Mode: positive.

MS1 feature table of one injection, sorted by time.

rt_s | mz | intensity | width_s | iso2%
879 | 550.487 | 1.8e1 | 5 | -
880 | 721.316 | 5.5e1 | 2 | -
880 | 636.246 | 5.5e1 | 3 | -
880 | 724.319 | 5.3e1 | 3 | -
880 | 588.194 | 4.7e1 | 3 | -
880 | 312.251 | 4.4e1 | 4 | -
880 | 497.271 | 3.9e1 | 6 | -
880 | 388.113 | 3.4e1 | 3 | -
880 | 337.261 | 1.7e1 | 3 | -
880 | 367.606 | 5.5e1 | 3 | -
880 | 383.170 | 3.4e1 | 7 | -
880 | 223.982 | 2.2e1 | 5 | -
880 | 632.578 | 2.0e1 | 5 | -
880 | 484.241 | 2.0e1 | 4 | -
880 | 624.254 | 1.6e1 | 3 | -
881 | 599.358 | 1.8e1 | 3 | -
881 | 552.503 | 1.8e1 | 3 | -
881 | 496.442 | 1.7e1 | 3 | -
881 | 540.160 | 5.2e1 | 7 | -
881 | 967.455 | 3.5e1 | 12 | -
881 | 113.016 | 2.7e1 | 4 | -
881 | 633.368 | 2.6e1 | 3 | -
881 | 468.248 | 1.8e1 | 3 | -
881 | 636.597 | 1.8e1 | 6 | -
881 | 503.191 | 1.5e1 | 8 | -
882 | 290.599 | 3.6e1 | 6 | -
882 | 547.346 | 3.4e1 | 4 | -
882 | 639.067 | 3.2e1 | 6 | -
882 | 625.279 | 2.8e1 | 4 | -
882 | 512.198 | 1.9e1 | 7 | -
882 | 586.503 | 1.4e1 | 6 | -
882 | 594.546 | 2.8e1 | 12 | -
882 | 600.366 | 1.9e1 | 4 | -
882 | 384.165 | 1.8e1 | 3 | -
882 | 433.208 | 1.7e1 | 6 | -
883 | 989.443 | 2.9e1 | 7 | -
883 | 685.060 | 2.5e1 | 5 | -
883 | 508.458 | 2.3e1 | 6 | -
883 | 596.552 | 1.9e1 | 2 | -
883 | 540.496 | 1.9e1 | 4 | -
884 | 1023.375 | 2.8e1 | 4 | -
884 | 578.532 | 2.2e1 | 4 | -
884 | 496.454 | 2.2e1 | 4 | -
884 | 580.163 | 2.0e1 | 4 | -
884 | 969.496 | 1.7e1 | 3 | -
884 | 142.992 | 2.1e1 | 10 | -
885 | 673.368 | 3.0e1 | 7 | -
885 | 100.016 | 2.2e1 | 10 | -
885 | 518.440 | 2.2e1 | 6 | -
885 | 1024.386 | 1.4e1 | 3 | -
886 | 743.378 | 4.3e1 | 5 | -
886 | 650.600 | 1.5e1 | 5 | -
886 | 113.019 | 3.5e1 | 19 | -
886 | 554.532 | 2.5e1 | 4 | -
886 | 494.432 | 2.1e1 | 3 | -
886 | 602.518 | 1.5e1 | 3 | -
887 | 302.967 | 8.1e1 | 6 | -
887 | 184.983 | 7.3e1 | 37 | -
887 | 543.168 | 5.4e1 | 6 | -
887 | 506.436 | 2.7e1 | 8 | -
887 | 570.541 | 1.6e1 | 3 | -
887 | 660.595 | 1.8e1 | 3 | -
888 | 271.084 | 3.9e1 | 3 | -
888 | 514.214 | 1.6e1 | 3 | -
888 | 144.983 | 1.6e1 | 4 | -
888 | 304.955 | 4.1e1 | 8 | -
888 | 726.418 | 3.2e1 | 3 | -
888 | 688.084 | 1.7e1 | 3 | -
889 | 576.486 | 3.0e1 | 4 | -
889 | 564.514 | 2.7e1 | 5 | -
889 | 284.897 | 2.5e1 | 7 | -
889 | 572.460 | 1.7e1 | 8 | -
889 | 578.522 | 2.4e1 | 5 | -
889 | 602.508 | 1.6e1 | 8 | -
890 | 592.527 | 3.0e1 | 5 | -
890 | 580.530 | 2.5e1 | 4 | -
890 | 634.564 | 2.1e1 | 4 | -
890 | 560.469 | 1.9e1 | 5 | -
890 | 562.490 | 2.1e1 | 5 | -
891 | 543.159 | 7.4e1 | 10 | -
891 | 641.082 | 3.8e1 | 5 | -
891 | 486.266 | 3.3e1 | 5 | -
891 | 508.449 | 3.0e1 | 5 | -
891 | 271.087 | 2.4e1 | 5 | -
891 | 1027.394 | 2.3e1 | 5 | -
891 | 558.453 | 1.9e1 | 6 | -
891 | 311.141 | 1.7e1 | 5 | -
891 | 600.504 | 1.4e1 | 5 | -
891 | 991.451 | 5.1e1 | 3 | -
891 | 291.601 | 3.4e1 | 9 | -
891 | 970.474 | 2.9e1 | 4 | -
891 | 506.427 | 2.5e1 | 9 | -
891 | 315.265 | 2.0e1 | 6 | -
891 | 703.087 | 1.4e1 | 5 | -
892 | 449.239 | 8.3e1 | 14 | -
892 | 606.534 | 3.0e1 | 4 | -
892 | 632.560 | 2.8e1 | 8 | -
892 | 576.498 | 2.7e1 | 3 | -
892 | 648.578 | 2.1e1 | 5 | -
892 | 578.151 | 1.4e1 | 7 | -
892 | 539.508 | 1.4e1 | 5 | -
892 | 239.232 | 3.2e1 | 4 | -
892 | 536.468 | 2.7e1 | 4 | -
892 | 621.559 | 1.7e1 | 4 | -
892 | 569.526 | 1.5e1 | 5 | -
893 | 145.953 | 3.1e1 | 8 | -
893 | 560.478 | 2.4e1 | 6 | -
893 | 535.460 | 1.7e1 | 6 | -
893 | 586.486 | 1.5e1 | 4 | -
893 | 768.401 | 1.8e1 | 7 | -
893 | 649.599 | 1.8e1 | 4 | -
893 | 676.625 | 1.5e1 | 7 | -
894 | 182.962 | 3.9e1 | 5 | -
894 | 509.230 | 3.4e1 | 8 | -
894 | 538.491 | 2.8e1 | 7 | -
894 | 590.520 | 2.5e1 | 3 | -
894 | 643.069 | 2.1e1 | 5 | -
894 | 646.571 | 2.0e1 | 10 | -
895 | 165.992 | 3.0e1 | 4 | -
895 | 142.992 | 2.8e1 | 7 | -
895 | 599.366 | 2.0e1 | 5 | -
895 | 581.155 | 1.7e1 | 7 | -
895 | 518.432 | 1.7e1 | 4 | -
895 | 292.103 | 1.6e1 | 5 | -
895 | 481.415 | 1.4e1 | 2 | -
895 | 578.513 | 3.2e1 | 6 | -
895 | 604.529 | 3.2e1 | 4 | -
895 | 592.535 | 3.0e1 | 3 | -
895 | 650.604 | 2.1e1 | 5 | -
896 | 641.087 | 3.7e1 | 11 | -
896 | 552.508 | 2.9e1 | 12 | -
896 | 513.207 | 2.1e1 | 8 | -
896 | 674.604 | 1.7e1 | 5 | -
896 | 496.437 | 3.4e1 | 5 | -
896 | 610.568 | 2.5e1 | 8 | -
896 | 688.079 | 2.2e1 | 5 | -
896 | 1047.388 | 2.0e1 | 4 | -
896 | 484.455 | 1.6e1 | 5 | -
897 | 992.462 | 3.8e1 | 14 | -
897 | 546.459 | 3.2e1 | 5 | -
897 | 101.010 | 1.8e1 | 4 | -
897 | 689.084 | 1.7e1 | 3 | -
897 | 486.260 | 3.6e1 | 9 | -
897 | 142.989 | 3.4e1 | 7 | -
897 | 648.576 | 2.0e1 | 3 | -
897 | 381.182 | 1.6e1 | 5 | -
897 | 523.208 | 1.5e1 | 4 | -
898 | 304.959 | 4.6e1 | 8 | -
898 | 522.466 | 3.6e1 | 11 | -
898 | 1027.379 | 2.8e1 | 6 | -
898 | 336.311 | 8.5e1 | 6 | -
898 | 970.481 | 4.0e1 | 6 | -
898 | 1025.388 | 3.8e1 | 18 | -
898 | 395.335 | 2.9e1 | 4 | -
898 | 239.233 | 2.2e1 | 4 | -
898 | 647.392 | 2.2e1 | 3 | -
898 | 480.426 | 2.1e1 | 3 | -
898 | 621.557 | 2.0e1 | 3 | -
899 | 542.166 | 7.0e1 | 20 | -
899 | 291.604 | 3.1e1 | 12 | -
899 | 604.545 | 2.5e1 | 3 | -
899 | 602.514 | 2.0e1 | 5 | -
899 | 516.301 | 1.7e1 | 9 | -
899 | 413.246 | 1.7e1 | 3 | -
899 | 492.423 | 1.5e1 | 4 | -
899 | 141.983 | 7.6e1 | 9 | -
899 | 593.542 | 1.6e1 | 6 | -
899 | 1014.421 | 1.5e1 | 5 | -
900 | 243.877 | 8.3e1 | 44 | -
900 | 529.213 | 7.1e1 | 6 | -
900 | 829.433 | 6.5e1 | 5 | -
900 | 592.525 | 3.8e1 | 4 | -
900 | 245.876 | 3.5e1 | 5 | -
900 | 281.237 | 2.8e1 | 3 | -
900 | 536.486 | 3.9e1 | 6 | -
900 | 562.495 | 3.7e1 | 13 | -
900 | 486.252 | 3.4e1 | 10 | -
901 | 449.242 | 8.1e1 | 6 | -
901 | 580.168 | 5.6e1 | 13 | -
901 | 580.546 | 3.0e1 | 5 | -
901 | 544.160 | 2.8e1 | 3 | -
901 | 658.586 | 2.3e1 | 3 | -
901 | 336.306 | 8.8e1 | 4 | -
901 | 576.507 | 3.1e1 | 9 | -
901 | 313.890 | 2.1e1 | 11 | -
901 | 545.164 | 2.1e1 | 6 | -
901 | 498.454 | 1.9e1 | 4 | -
901 | 714.424 | 1.8e1 | 4 | -
901 | 642.069 | 1.5e1 | 5 | -
902 | 534.460 | 3.6e1 | 6 | -
902 | 540.511 | 3.4e1 | 4 | -
902 | 562.485 | 3.1e1 | 10 | -
902 | 560.475 | 2.5e1 | 6 | -
902 | 538.165 | 2.3e1 | 4 | -
902 | 630.557 | 2.2e1 | 6 | -
902 | 591.526 | 1.8e1 | 4 | -
902 | 244.874 | 1.6e1 | 5 | -
902 | 186.979 | 5.5e1 | 6 | -
902 | 969.467 | 5.3e1 | 9 | -
902 | 636.590 | 3.0e1 | 3 | -
